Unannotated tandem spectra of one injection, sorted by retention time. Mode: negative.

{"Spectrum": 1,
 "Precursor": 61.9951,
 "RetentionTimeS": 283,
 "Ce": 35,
 "mz": [60.992, 61.987, 61.995],
 "intensity": [1, 100, 37]}

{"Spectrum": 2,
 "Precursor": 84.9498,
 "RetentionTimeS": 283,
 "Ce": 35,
 "mz": [68.955, 84.950],
 "intensity": [5, 100]}

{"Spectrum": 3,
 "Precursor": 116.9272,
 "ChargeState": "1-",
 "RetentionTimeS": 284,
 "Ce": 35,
 "mz": [73.028, 90.009, 99.925, 116.927],
 "intensity": [1, 2, 20, 100]}

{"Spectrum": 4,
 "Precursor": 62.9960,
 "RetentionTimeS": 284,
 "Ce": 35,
 "mz": [62.996],
 "intensity": [100]}

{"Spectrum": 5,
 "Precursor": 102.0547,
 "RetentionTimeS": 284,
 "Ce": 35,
 "mz": [54.080, 61.987, 73.028, 88.952, 102.055],
 "intensity": [5, 38, 66, 7, 100]}

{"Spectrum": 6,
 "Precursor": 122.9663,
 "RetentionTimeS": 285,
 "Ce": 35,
 "mz": [56.995, 58.029, 59.984, 60.992, 64.018, 81.045, 82.028],
 "intensity": [67, 15, 20, 12, 17, 100, 18]}

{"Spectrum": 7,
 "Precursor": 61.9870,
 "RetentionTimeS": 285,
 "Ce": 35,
 "mz": [60.992, 61.987, 61.995],
 "intensity": [1, 100, 36]}

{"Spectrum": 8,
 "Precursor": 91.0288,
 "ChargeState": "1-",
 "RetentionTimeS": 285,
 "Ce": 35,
 "mz": [50.002, 53.004, 59.013, 59.966, 61.899, 64.018, 69.979, 74.990, 75.961, 91.029],
 "intensity": [17, 2, 3, 13, 3, 4, 3, 75, 11, 100]}

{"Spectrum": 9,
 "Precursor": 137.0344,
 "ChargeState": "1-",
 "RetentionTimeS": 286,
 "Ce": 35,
 "mz": [65.997, 93.045, 108.020, 116.113, 137.034],
 "intensity": [19, 100, 12, 7, 42]}

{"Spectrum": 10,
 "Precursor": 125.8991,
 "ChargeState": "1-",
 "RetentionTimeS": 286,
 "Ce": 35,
 "mz": [53.935, 65.929, 98.996, 125.899],
 "intensity": [3, 2, 3, 100]}

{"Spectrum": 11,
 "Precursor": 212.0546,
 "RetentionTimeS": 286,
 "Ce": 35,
 "mz": [63.961, 64.969, 92.049, 93.033, 134.027, 136.043, 141.001, 146.096, 148.112, 156.012],
 "intensity": [49, 100, 26, 3, 3, 24, 41, 34, 58, 17]}

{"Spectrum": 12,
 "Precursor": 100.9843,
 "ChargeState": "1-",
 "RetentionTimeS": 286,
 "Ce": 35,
 "mz": [54.966, 56.995, 58.029, 60.992, 61.969, 74.993, 84.950],
 "intensity": [12, 100, 22, 49, 14, 21, 31]}

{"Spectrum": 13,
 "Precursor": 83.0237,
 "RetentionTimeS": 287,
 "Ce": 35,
 "mz": [66.958, 83.024],
 "intensity": [49, 100]}

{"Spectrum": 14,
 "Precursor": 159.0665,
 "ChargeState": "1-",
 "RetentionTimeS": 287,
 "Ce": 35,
 "mz": [59.013, 61.987, 65.013, 69.033, 74.993, 78.918, 78.987, 91.029, 93.053, 97.028, 97.065, 105.045, 106.040, 113.096, 115.075, 118.040, 118.941, 119.048, 132.019, 132.056, 136.951, 159.066],
 "intensity": [9, 7, 22, 5, 6, 100, 4, 6, 13, 12, 5, 5, 14, 8, 14, 8, 43, 6, 5, 32, 11, 39]}

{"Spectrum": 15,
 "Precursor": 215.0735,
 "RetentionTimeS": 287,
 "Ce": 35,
 "mz": [64.969, 65.957, 66.965, 85.028, 92.049, 93.053, 93.976, 94.037, 137.026, 138.038, 139.042, 142.996, 144.000, 144.008, 147.100, 149.115, 153.091, 158.007, 159.011, 171.019, 171.102, 215.074],
 "intensity": [1, 12, 20, 1, 3, 4, 1, 1, 1, 3, 2, 4, 5, 4, 8, 14, 1, 1, 2, 1, 2, 100]}

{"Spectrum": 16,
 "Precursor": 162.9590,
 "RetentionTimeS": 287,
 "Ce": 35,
 "mz": [50.007, 51.895, 56.995, 61.987, 72.965, 75.008, 76.946, 79.070, 80.010, 82.040, 97.880, 110.942, 120.056, 121.051, 122.966, 135.044, 136.050, 140.977, 162.959],
 "intensity": [2, 1, 100, 2, 1, 4, 2, 1, 2, 4, 1, 2, 3, 20, 42, 2, 3, 28, 10]}

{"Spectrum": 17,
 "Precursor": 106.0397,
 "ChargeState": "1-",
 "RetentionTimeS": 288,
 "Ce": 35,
 "mz": [59.995, 64.018, 65.013, 106.040],
 "intensity": [4, 11, 13, 100]}

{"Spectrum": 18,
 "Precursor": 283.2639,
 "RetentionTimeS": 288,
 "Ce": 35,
 "mz": [283.264],
 "intensity": [100]}

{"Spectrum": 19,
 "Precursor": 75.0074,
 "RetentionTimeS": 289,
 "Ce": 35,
 "mz": [54.176, 58.840, 59.966, 63.005, 63.178, 69.342, 69.414, 72.367, 72.373, 72.431, 72.497, 75.007],
 "intensity": [4, 3, 18, 3, 3, 4, 3, 3, 4, 4, 3, 100]}

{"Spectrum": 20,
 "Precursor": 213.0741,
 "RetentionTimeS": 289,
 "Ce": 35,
 "mz": [63.961, 64.969, 65.968, 66.965, 92.049, 93.053, 136.043, 137.046, 141.001, 142.004, 146.097, 147.100, 148.112, 149.115, 156.012, 157.015, 213.078],
 "intensity": [10, 21, 1, 1, 3, 4, 3, 2, 3, 4, 1, 7, 2, 12, 2, 2, 100]}

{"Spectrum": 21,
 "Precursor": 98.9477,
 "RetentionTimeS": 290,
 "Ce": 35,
 "mz": [82.953, 98.948],
 "intensity": [2, 100]}

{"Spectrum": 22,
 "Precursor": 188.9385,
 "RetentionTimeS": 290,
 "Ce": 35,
 "mz": [56.995, 59.984, 79.956, 80.011, 82.953, 83.049, 102.888, 102.893, 103.058, 106.040, 114.964, 147.067, 148.050, 153.018, 162.066, 162.959, 188.939],
 "intensity": [86, 17, 2, 2, 8, 4, 2, 2, 2, 2, 3, 2, 2, 5, 2, 4, 100]}

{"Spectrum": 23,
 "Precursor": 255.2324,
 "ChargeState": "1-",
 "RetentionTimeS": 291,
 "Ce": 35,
 "mz": [255.233],
 "intensity": [100]}

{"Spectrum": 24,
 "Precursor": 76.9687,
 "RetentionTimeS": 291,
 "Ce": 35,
 "mz": [59.966, 59.984, 76.969],
 "intensity": [3, 5, 100]}

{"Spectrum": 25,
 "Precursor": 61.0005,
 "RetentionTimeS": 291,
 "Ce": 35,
 "mz": [60.992],
 "intensity": [100]}

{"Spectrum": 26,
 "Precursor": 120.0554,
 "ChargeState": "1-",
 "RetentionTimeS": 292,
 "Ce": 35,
 "mz": [60.910, 61.987, 65.997, 79.029, 93.072, 120.056],
 "intensity": [2, 7, 3, 6, 2, 100]}

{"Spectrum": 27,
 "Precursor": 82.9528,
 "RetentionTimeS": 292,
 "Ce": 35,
 "mz": [66.958, 82.953],
 "intensity": [6, 100]}

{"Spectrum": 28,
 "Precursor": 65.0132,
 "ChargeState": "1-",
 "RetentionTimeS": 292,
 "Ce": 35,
 "mz": [64.005, 64.969, 64.979, 65.013],
 "intensity": [3, 2, 1, 100]}

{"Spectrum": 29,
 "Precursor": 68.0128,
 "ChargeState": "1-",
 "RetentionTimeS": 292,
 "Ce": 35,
 "mz": [50.002, 51.214, 53.422, 58.949, 62.154, 66.463, 66.473, 68.013],
 "intensity": [29, 2, 2, 2, 2, 2, 2, 100]}

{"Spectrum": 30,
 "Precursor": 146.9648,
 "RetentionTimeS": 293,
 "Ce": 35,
 "mz": [50.997, 61.987, 65.013, 82.040, 91.028, 99.879, 101.106, 105.044, 106.040, 108.067, 114.132, 119.024, 120.056, 137.930],
 "intensity": [2, 100, 3, 2, 2, 1, 1, 3, 2, 2, 2, 4, 3, 2]}

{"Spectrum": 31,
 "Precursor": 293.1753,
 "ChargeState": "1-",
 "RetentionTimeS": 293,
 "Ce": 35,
 "mz": [61.987, 71.013, 77.920, 79.956, 96.959, 118.114, 146.965, 149.195, 187.893, 192.115, 193.159, 218.094, 220.146, 221.154, 236.105, 293.177],
 "intensity": [5, 6, 2, 3, 3, 2, 3, 2, 2, 8, 2, 2, 42, 100, 87, 29]}

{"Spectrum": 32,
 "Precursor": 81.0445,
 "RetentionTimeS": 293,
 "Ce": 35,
 "mz": [64.018, 65.013, 81.045],
 "intensity": [4, 16, 100]}

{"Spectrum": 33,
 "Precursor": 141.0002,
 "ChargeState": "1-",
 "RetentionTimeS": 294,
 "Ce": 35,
 "mz": [62.998, 63.961, 74.993, 79.065, 141.001],
 "intensity": [5, 31, 100, 6, 28]}

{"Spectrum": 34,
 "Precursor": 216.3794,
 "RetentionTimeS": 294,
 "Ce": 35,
 "mz": [57.057, 61.987, 65.957, 66.965, 67.961, 68.969, 76.010, 82.040, 126.904, 130.087, 144.008, 145.011, 146.097, 150.119, 173.092, 187.108],
 "intensity": [10, 14, 14, 20, 13, 11, 9, 11, 37, 12, 100, 13, 12, 18, 18, 22]}

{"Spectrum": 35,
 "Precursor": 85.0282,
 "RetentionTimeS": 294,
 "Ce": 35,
 "mz": [68.955, 85.028],
 "intensity": [92, 100]}

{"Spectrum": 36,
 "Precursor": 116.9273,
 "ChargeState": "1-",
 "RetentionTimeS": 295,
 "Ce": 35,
 "mz": [73.028, 99.925, 116.927],
 "intensity": [1, 19, 100]}

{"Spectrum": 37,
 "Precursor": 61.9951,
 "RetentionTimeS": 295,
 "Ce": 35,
 "mz": [60.992, 61.987, 61.995],
 "intensity": [1, 100, 31]}

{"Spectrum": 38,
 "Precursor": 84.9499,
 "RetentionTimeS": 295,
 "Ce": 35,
 "mz": [68.955, 84.950],
 "intensity": [4, 100]}

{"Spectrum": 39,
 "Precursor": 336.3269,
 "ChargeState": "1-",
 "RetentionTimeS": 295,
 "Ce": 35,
 "mz": [58.029, 79.044, 109.979, 189.941, 200.009, 212.116, 254.907, 274.881, 336.327],
 "intensity": [5, 2, 2, 2, 2, 2, 2, 3, 100]}

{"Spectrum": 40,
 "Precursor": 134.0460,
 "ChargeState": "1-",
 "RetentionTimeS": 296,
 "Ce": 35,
 "mz": [65.013, 92.024, 107.035, 134.046],
 "intensity": [1, 5, 21, 100]}

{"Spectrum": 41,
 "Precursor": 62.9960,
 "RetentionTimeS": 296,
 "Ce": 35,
 "mz": [62.996],
 "intensity": [100]}

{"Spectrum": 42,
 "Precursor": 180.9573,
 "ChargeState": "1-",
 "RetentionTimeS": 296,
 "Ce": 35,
 "mz": [61.987, 62.943, 74.993, 78.958, 83.049, 95.975, 140.964, 158.975, 174.823, 180.957],
 "intensity": [4, 3, 100, 9, 4, 5, 52, 17, 3, 3]}

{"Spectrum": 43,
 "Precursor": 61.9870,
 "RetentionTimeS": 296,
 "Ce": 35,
 "mz": [61.987, 61.995],
 "intensity": [100, 24]}

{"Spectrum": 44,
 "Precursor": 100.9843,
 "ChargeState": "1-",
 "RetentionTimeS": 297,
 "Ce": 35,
 "mz": [56.995, 60.992, 69.970, 72.878, 72.922, 74.992, 84.950],
 "intensity": [100, 45, 13, 18, 15, 24, 16]}

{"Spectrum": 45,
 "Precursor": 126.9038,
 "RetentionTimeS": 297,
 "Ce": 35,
 "mz": [126.904],
 "intensity": [100]}

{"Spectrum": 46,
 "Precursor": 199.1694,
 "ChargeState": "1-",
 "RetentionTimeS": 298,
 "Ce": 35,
 "mz": [65.013, 82.901, 87.958, 97.905, 135.044, 153.035, 199.170],
 "intensity": [3, 3, 3, 3, 3, 2, 100]}

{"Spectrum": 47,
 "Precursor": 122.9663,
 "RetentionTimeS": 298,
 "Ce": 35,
 "mz": [56.995, 58.029, 59.984, 65.013, 81.045, 82.029, 96.044, 107.036],
 "intensity": [38, 15, 18, 17, 100, 39, 12, 8]}

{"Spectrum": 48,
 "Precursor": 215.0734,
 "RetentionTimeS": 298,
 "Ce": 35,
 "mz": [63.961, 64.969, 65.957, 66.965, 92.049, 93.053, 126.904, 138.038, 139.042, 142.996, 144.000, 144.008, 147.100, 149.115, 153.091, 158.007, 159.011, 171.019, 171.102, 172.003, 203.765, 215.073],
 "intensity": [1, 1, 11, 22, 2, 4, 3, 3, 2, 4, 5, 5, 7, 14, 1, 1, 3, 1, 2, 1, 1, 100]}

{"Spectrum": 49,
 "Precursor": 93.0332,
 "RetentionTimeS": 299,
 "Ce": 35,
 "mz": [65.013, 65.038, 65.997, 73.010, 74.989, 75.961, 79.114, 93.033],
 "intensity": [3, 1, 2, 4, 5, 1, 1, 100]}

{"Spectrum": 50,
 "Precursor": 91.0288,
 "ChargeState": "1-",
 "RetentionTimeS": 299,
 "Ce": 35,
 "mz": [50.002, 59.966, 64.018, 65.013, 74.989, 75.961, 91.029],
 "intensity": [29, 11, 3, 3, 58, 7, 100]}

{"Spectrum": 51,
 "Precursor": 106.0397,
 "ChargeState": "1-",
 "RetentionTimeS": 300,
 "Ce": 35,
 "mz": [59.995, 64.018, 65.013, 75.023, 77.086, 92.017, 106.040],
 "intensity": [2, 11, 16, 1, 1, 1, 100]}

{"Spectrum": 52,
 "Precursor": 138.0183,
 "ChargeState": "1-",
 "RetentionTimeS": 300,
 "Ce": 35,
 "mz": [76.010, 97.965, 98.107, 103.919, 108.020, 109.035, 138.019],
 "intensity": [5, 5, 4, 5, 26, 7, 100]}

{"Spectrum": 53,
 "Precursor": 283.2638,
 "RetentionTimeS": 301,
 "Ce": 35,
 "mz": [283.264],
 "intensity": [100]}

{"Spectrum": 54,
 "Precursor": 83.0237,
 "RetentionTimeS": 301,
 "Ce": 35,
 "mz": [66.958, 83.024],
 "intensity": [18, 100]}

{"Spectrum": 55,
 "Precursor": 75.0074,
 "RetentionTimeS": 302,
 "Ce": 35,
 "mz": [53.580, 56.608, 57.321, 57.626, 59.200, 59.966, 64.864, 65.864, 66.372, 72.245, 72.279, 72.328, 72.363, 72.397, 72.992, 75.007],
 "intensity": [4, 4, 4, 4, 4, 40, 4, 5, 3, 4, 5, 4, 4, 5, 4, 100]}

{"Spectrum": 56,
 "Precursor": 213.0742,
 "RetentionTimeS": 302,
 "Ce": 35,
 "mz": [63.961, 64.969, 65.968, 66.965, 92.049, 93.053, 94.037, 136.043, 137.046, 141.001, 142.004, 146.096, 147.100, 148.112, 149.115, 156.012, 157.015, 213.078],
 "intensity": [10, 20, 1, 1, 3, 3, 1, 3, 2, 3, 5, 1, 7, 1, 12, 2, 2, 100]}

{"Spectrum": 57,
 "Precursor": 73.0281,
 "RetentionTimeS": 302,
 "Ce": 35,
 "mz": [66.049, 73.028],
 "intensity": [1, 100]}

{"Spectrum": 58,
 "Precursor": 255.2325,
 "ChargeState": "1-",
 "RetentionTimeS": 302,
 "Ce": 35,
 "mz": [255.233],
 "intensity": [100]}

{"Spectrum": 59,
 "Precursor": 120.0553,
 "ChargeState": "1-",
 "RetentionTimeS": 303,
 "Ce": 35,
 "mz": [61.987, 74.938, 79.029, 94.999, 100.890, 120.056],
 "intensity": [12, 2, 2, 2, 2, 100]}

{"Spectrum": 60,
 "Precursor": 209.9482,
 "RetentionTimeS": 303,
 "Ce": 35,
 "mz": [61.987, 64.969, 141.001, 156.011, 164.963, 209.948],
 "intensity": [100, 1, 6, 5, 1, 46]}

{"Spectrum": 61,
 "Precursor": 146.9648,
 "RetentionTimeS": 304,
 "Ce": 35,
 "mz": [61.987, 146.965],
 "intensity": [100, 1]}

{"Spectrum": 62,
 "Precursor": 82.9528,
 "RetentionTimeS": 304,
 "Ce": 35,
 "mz": [66.958, 82.953],
 "intensity": [5, 100]}

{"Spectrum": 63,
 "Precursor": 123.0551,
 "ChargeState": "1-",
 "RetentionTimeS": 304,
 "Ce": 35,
 "mz": [56.995, 58.029, 59.984, 69.070, 81.045, 82.029, 123.055],
 "intensity": [33, 22, 20, 12, 100, 42, 92]}

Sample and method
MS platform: Q Exactive
Preparation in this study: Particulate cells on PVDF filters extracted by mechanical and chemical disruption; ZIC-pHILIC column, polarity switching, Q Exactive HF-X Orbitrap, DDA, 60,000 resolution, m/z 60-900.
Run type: pooled QC
Method: HILIC negative mode DDA
Sample: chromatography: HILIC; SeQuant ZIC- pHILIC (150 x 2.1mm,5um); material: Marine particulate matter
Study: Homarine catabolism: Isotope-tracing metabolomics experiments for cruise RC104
